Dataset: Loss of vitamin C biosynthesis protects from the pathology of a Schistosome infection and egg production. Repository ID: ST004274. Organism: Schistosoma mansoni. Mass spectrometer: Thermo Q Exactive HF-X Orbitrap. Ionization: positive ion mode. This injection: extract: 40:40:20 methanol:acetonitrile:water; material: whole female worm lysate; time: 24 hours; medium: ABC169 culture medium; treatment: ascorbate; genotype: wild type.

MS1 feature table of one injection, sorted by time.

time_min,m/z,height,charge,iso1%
8.97,714.828,1.0e5,-,-
8.97,214.968,7.7e4,-,-
8.97,167.081,7.4e4,-,-
8.97,111.044,7.1e4,-,-
8.97,465.237,5.5e4,-,-
8.99,405.008,1.7e5,-,-
8.99,652.050,1.5e5,-,-
8.99,227.158,1.4e5,-,-
8.99,227.066,8.6e4,-,-
8.99,87.055,6.8e4,-,-
8.99,610.291,6.8e4,-,-
8.99,349.017,6.6e4,-,-
8.99,185.092,5.6e4,-,-
8.99,150.112,4.3e4,-,-
8.99,465.144,4.2e4,-,-
9.00,608.086,1.1e6,1,19
9.00,144.065,3.8e5,-,-
9.00,705.183,3.3e5,1,28
9.00,426.990,2.1e5,-,-
9.00,950.820,1.8e5,-,-
9.00,492.239,1.8e5,-,-
9.00,646.043,1.5e5,-,-
9.00,465.181,1.5e5,-,-
9.00,786.598,1.2e5,-,-
9.00,171.005,9.1e4,-,-
9.00,400.243,5.8e4,-,-
9.02,684.253,1.0e6,-,-
9.02,138.055,8.0e5,-,-
9.02,342.139,5.9e5,1,12
9.02,186.076,5.1e5,-,-
9.02,162.076,3.8e5,-,-
9.02,346.125,3.4e5,-,-
9.02,630.068,3.3e5,1,20
9.02,464.233,2.7e5,-,-
9.02,209.128,2.5e5,-,-
9.02,411.160,1.9e5,-,-
9.02,768.121,1.9e5,1,35
9.02,760.583,1.8e5,-,-
9.02,187.126,1.7e5,-,-
9.02,667.226,1.6e5,-,-
9.02,715.052,1.4e5,-,-
9.02,963.163,1.2e5,-,-
9.02,337.171,1.2e5,-,-
9.02,788.615,1.0e5,-,-
9.02,213.093,9.5e4,-,-
9.02,951.271,9.1e4,-,-
9.02,82.065,8.7e4,-,-
9.02,109.101,7.9e4,-,-
9.02,100.021,7.2e4,-,-
9.02,284.221,7.1e4,-,-
9.02,272.017,5.7e4,-,-
9.02,483.183,5.5e4,-,-
9.04,85.028,1.3e6,-,-
9.04,204.086,1.1e6,1,10
9.04,451.165,2.0e5,-,-
9.04,950.931,1.4e5,-,-
9.04,191.066,9.1e4,-,-
9.04,350.014,9.0e4,-,-
9.04,118.065,8.6e4,-,-
9.04,496.141,7.5e4,-,-
9.04,473.148,4.6e4,-,-
9.06,160.060,3.5e5,-,-
9.06,132.065,2.1e5,-,-
9.06,808.583,1.4e5,1,67
9.06,649.216,1.1e5,-,-
9.06,216.123,5.0e4,-,-
9.08,74.060,6.1e5,-,-
9.08,685.256,3.3e5,-,-
9.08,214.099,1.8e5,-,-
9.08,212.153,1.7e5,-,-
9.08,231.026,1.6e5,-,-
9.08,253.008,1.5e5,-,-
9.08,362.130,1.1e5,-,-
9.08,182.081,1.0e5,-,-
9.08,804.308,1.0e5,-,-
9.08,765.204,1.0e5,-,-
9.08,338.076,9.4e4,-,-
9.08,127.123,5.6e4,-,-
9.10,951.485,1.0e5,-,-
9.10,319.160,9.2e4,-,-
9.10,202.107,7.5e4,-,-
9.10,431.084,7.4e4,-,-
9.10,809.168,4.8e4,-,-
9.12,310.200,1.5e5,-,-
9.12,248.052,1.3e5,-,-
9.12,166.049,8.8e4,-,-
9.12,918.925,6.0e4,-,-
9.12,371.035,4.9e4,-,-
9.14,226.154,1.9e6,-,-
9.14,291.129,8.7e5,1,7
9.14,192.032,7.4e5,-,-
9.14,324.058,7.2e5,-,-
9.14,98.984,5.8e5,-,-
9.14,639.122,4.9e5,1,22
9.14,491.031,3.6e5,1,36
9.14,194.084,3.1e5,-,-
9.14,506.012,1.8e5,-,-
9.14,228.195,1.6e5,-,-
9.14,547.981,1.5e5,-,-
9.14,950.712,1.5e5,-,-
9.14,159.112,1.3e5,-,-
9.14,213.094,1.2e5,-,-
9.14,951.040,1.1e5,-,-
9.14,993.387,1.0e5,-,-
9.14,397.144,9.8e4,-,-
9.14,836.614,9.7e4,1,55
9.14,98.032,9.4e4,-,-
9.14,203.006,8.4e4,-,-
9.14,225.413,8.4e4,-,-
9.14,875.421,6.9e4,-,-
9.14,228.231,5.9e4,-,-
9.16,855.064,6.0e5,1,38
9.16,349.053,3.0e5,-,-
9.16,877.047,2.1e5,-,-
9.16,146.027,1.2e5,-,-
9.16,168.068,1.0e5,-,-
9.16,309.165,9.7e4,-,-
9.16,349.073,5.1e4,-,-
9.18,465.991,7.3e5,1,11
9.18,91.054,3.8e5,-,-
9.18,428.053,3.6e5,-,-
9.18,278.063,2.7e5,-,-
9.18,875.785,1.7e5,-,-
9.18,487.973,1.7e5,-,-
9.18,107.008,1.4e5,-,-
9.18,963.360,1.4e5,-,-
9.18,194.153,1.3e5,-,-
9.18,224.127,1.3e5,-,-
9.18,107.009,7.3e4,-,-
9.20,137.045,3.1e5,-,-
9.20,428.019,2.9e5,-,-
9.20,471.999,2.8e5,-,-
9.20,427.872,1.6e5,3,62
9.20,298.992,1.6e5,-,-
9.20,710.047,1.3e5,-,-
9.20,806.567,1.2e5,-,-
9.20,963.069,1.2e5,-,-
9.20,761.587,1.1e5,-,-
9.20,783.570,1.1e5,-,-
9.20,137.065,9.3e4,-,-
9.20,195.122,8.9e4,-,-
9.20,212.164,8.8e4,-,-
9.20,510.026,8.2e4,-,-
9.20,688.064,6.5e4,-,-
9.20,212.076,6.0e4,-,-
9.20,244.190,5.4e4,-,-
9.21,134.117,1.0e6,-,-
9.21,212.089,3.2e5,-,-
9.21,428.023,2.0e5,-,-
9.23,262.139,1.9e5,-,-
9.23,81.033,1.9e5,-,-
9.23,333.168,1.2e5,-,-
9.23,193.133,1.1e5,-,-
9.23,123.074,4.6e4,-,-
9.25,290.145,1.6e5,-,-
9.25,811.602,1.3e5,-,-
9.25,469.203,1.1e5,-,-
9.25,962.963,1.0e5,2,146
9.25,279.093,9.7e4,-,-
9.25,483.182,9.7e4,-,-
9.25,111.091,8.7e4,-,-
9.25,111.044,8.4e4,-,-
9.25,140.001,6.6e4,-,-
9.25,151.096,5.4e4,-,-
9.25,391.283,5.0e4,-,-
9.27,283.018,6.2e5,-,-
9.27,951.048,1.1e5,-,-
9.27,430.088,8.5e4,-,-
9.27,267.107,8.0e4,-,-
9.27,262.906,7.8e4,-,-
9.27,152.070,7.8e4,-,-
9.27,279.186,7.6e4,-,-
9.27,158.154,5.6e4,-,-
9.29,261.036,5.8e5,-,-
9.29,157.097,7.8e4,-,-
9.29,284.221,7.3e4,-,-
9.29,278.880,5.3e4,-,-
9.29,222.055,4.6e4,-,-
9.31,315.079,1.9e6,-,-
9.31,226.179,2.8e5,-,-
9.31,304.160,2.5e5,-,-
9.31,156.073,1.7e5,-,-
9.31,212.039,1.4e5,-,-
9.31,252.143,1.2e5,-,-
9.31,276.154,1.0e5,-,-
9.31,154.044,6.4e4,-,-
9.31,190.107,6.3e4,-,-
9.33,76.076,1.2e5,-,-
9.33,469.704,7.7e4,-,-
9.33,140.994,7.2e4,-,-
9.33,123.080,7.0e4,-,-
9.35,219.005,7.5e5,-,-
9.35,846.306,4.2e5,1,39
9.35,313.028,2.2e5,-,-
9.35,273.036,2.1e5,-,-
9.35,139.039,8.1e4,-,-
9.35,811.269,8.1e4,-,-
9.35,82.065,7.3e4,-,-
9.35,421.172,7.2e4,-,-
9.35,344.227,6.4e4,-,-
